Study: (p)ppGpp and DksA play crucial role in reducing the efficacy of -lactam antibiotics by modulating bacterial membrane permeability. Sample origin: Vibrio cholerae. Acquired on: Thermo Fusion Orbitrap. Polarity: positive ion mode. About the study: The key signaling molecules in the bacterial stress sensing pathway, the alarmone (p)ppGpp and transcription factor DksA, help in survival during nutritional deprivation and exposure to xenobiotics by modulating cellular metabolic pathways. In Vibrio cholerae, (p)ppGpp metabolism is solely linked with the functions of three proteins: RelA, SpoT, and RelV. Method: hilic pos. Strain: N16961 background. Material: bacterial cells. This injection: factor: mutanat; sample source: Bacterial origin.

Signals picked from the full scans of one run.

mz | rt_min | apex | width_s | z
175.133 | 0.78 | 7.6e3 | 11 | -
522.597 | 0.78 | 5.9e3 | 14 | -
100.076 | 0.78 | 5.0e3 | 21 | -
292.876 | 0.81 | 5.4e3 | 39 | -
888.415 | 0.81 | 5.3e3 | 11 | -
876.508 | 0.81 | 4.8e3 | 23 | -
107.070 | 0.81 | 4.8e3 | 46 | -
754.925 | 0.81 | 4.4e3 | 25 | -
207.159 | 0.84 | 4.8e3 | 35 | -
702.413 | 0.87 | 5.0e3 | 19 | -
371.106 | 0.90 | 6.1e4 | 7 | -
444.299 | 0.90 | 5.7e4 | 5 | -
387.137 | 0.90 | 5.7e4 | 5 | -
663.454 | 0.90 | 5.2e4 | 9 | 1
401.152 | 0.90 | 5.2e4 | 7 | -
375.079 | 0.90 | 2.0e4 | 7 | -
488.325 | 0.93 | 6.3e4 | 7 | -
481.223 | 0.93 | 4.1e4 | 7 | -
750.189 | 0.93 | 3.6e4 | 7 | -
509.255 | 0.93 | 1.8e4 | 7 | -
708.515 | 0.93 | 1.1e4 | 11 | -
779.555 | 0.96 | 4.3e4 | 9 | 1
741.467 | 0.96 | 4.2e4 | 7 | -
577.520 | 0.96 | 2.5e4 | 7 | -
708.481 | 0.99 | 7.0e4 | 7 | -
733.443 | 0.99 | 5.6e4 | 7 | -
781.982 | 0.99 | 4.8e4 | 7 | -
673.434 | 0.99 | 2.1e4 | 5 | -
797.414 | 1.02 | 6.0e4 | 9 | 1
504.827 | 1.02 | 3.5e4 | 7 | -
795.398 | 1.02 | 3.4e4 | 7 | -
823.429 | 1.02 | 2.6e4 | 7 | -
626.388 | 1.02 | 1.4e4 | 7 | -
404.264 | 1.05 | 3.1e4 | 5 | -
405.525 | 1.08 | 7.2e4 | 7 | -
441.788 | 1.08 | 5.8e4 | 7 | -
347.315 | 1.08 | 4.0e4 | 11 | -
350.326 | 1.08 | 3.1e4 | 11 | -
357.240 | 1.08 | 2.4e4 | 11 | -
401.267 | 1.11 | 7.2e4 | 5 | -
363.310 | 1.11 | 6.6e4 | 5 | -
391.223 | 1.11 | 5.6e4 | 9 | -
279.123 | 1.11 | 5.5e4 | 7 | -
499.268 | 1.11 | 5.0e4 | 9 | -
667.950 | 1.11 | 4.8e4 | 9 | 2
331.284 | 1.11 | 4.7e4 | 9 | -
353.196 | 1.11 | 4.4e4 | 9 | -
263.128 | 1.11 | 2.6e4 | 9 | -
547.363 | 1.11 | 2.4e4 | 9 | -
444.332 | 1.11 | 1.6e4 | 9 | -
422.348 | 1.14 | 6.9e4 | 7 | -
477.359 | 1.14 | 6.3e4 | 7 | -
517.279 | 1.14 | 5.4e4 | 9 | -
599.390 | 1.14 | 5.0e4 | 9 | -
776.573 | 1.14 | 3.3e4 | 9 | -
528.295 | 1.14 | 2.8e4 | 9 | -
551.144 | 1.14 | 2.8e4 | 11 | -
460.311 | 1.14 | 1.8e4 | 12 | -
400.212 | 1.14 | 1.4e4 | 11 | -
345.738 | 1.14 | 9.5e3 | 11 | -
272.222 | 1.19 | 5.8e4 | 9 | -
351.243 | 1.19 | 5.5e4 | 7 | -
459.249 | 1.19 | 3.9e4 | 11 | -
297.133 | 1.19 | 3.8e4 | 11 | -
703.508 | 1.19 | 1.8e4 | 11 | -
429.191 | 1.22 | 6.0e4 | 9 | -
313.274 | 1.22 | 5.1e4 | 9 | -
485.157 | 1.22 | 5.0e4 | 5 | -
456.793 | 1.22 | 4.5e4 | 5 | -
629.401 | 1.22 | 2.0e4 | 7 | -
158.154 | 1.22 | 7.4e3 | 7 | -
345.131 | 1.25 | 6.1e4 | 7 | -
139.915 | 1.25 | 4.6e4 | 7 | -
464.228 | 1.25 | 4.1e4 | 7 | -
689.963 | 1.25 | 2.5e4 | 9 | -
457.256 | 1.25 | 2.4e4 | 9 | -
548.876 | 1.25 | 2.1e4 | 11 | -
206.982 | 1.25 | 2.1e4 | 7 | -
123.080 | 1.25 | 1.8e4 | 11 | -
308.243 | 1.25 | 1.7e4 | 7 | -
305.269 | 1.25 | 1.3e4 | 7 | -
235.154 | 1.25 | 1.2e4 | 7 | -
293.288 | 1.25 | 1.2e4 | 7 | -
273.242 | 1.25 | 1.2e4 | 7 | -
490.265 | 1.25 | 1.2e4 | 9 | -
115.075 | 1.25 | 1.0e4 | 7 | -
446.238 | 1.25 | 9.7e3 | 7 | -
297.058 | 1.25 | 9.7e3 | 7 | -
670.468 | 1.28 | 4.3e4 | 7 | -
360.238 | 1.28 | 2.3e4 | 7 | -
764.403 | 1.34 | 7.2e4 | 7 | -
788.028 | 1.34 | 5.7e4 | 7 | -
710.473 | 1.34 | 5.3e4 | 7 | -
733.520 | 1.34 | 4.6e4 | 5 | -
680.484 | 1.34 | 4.0e4 | 12 | -
390.358 | 1.37 | 7.1e4 | 7 | -
490.233 | 1.37 | 6.4e4 | 7 | -
476.307 | 1.37 | 6.3e4 | 5 | -
628.383 | 1.37 | 6.2e4 | 7 | 2
716.435 | 1.37 | 5.9e4 | 5 | -
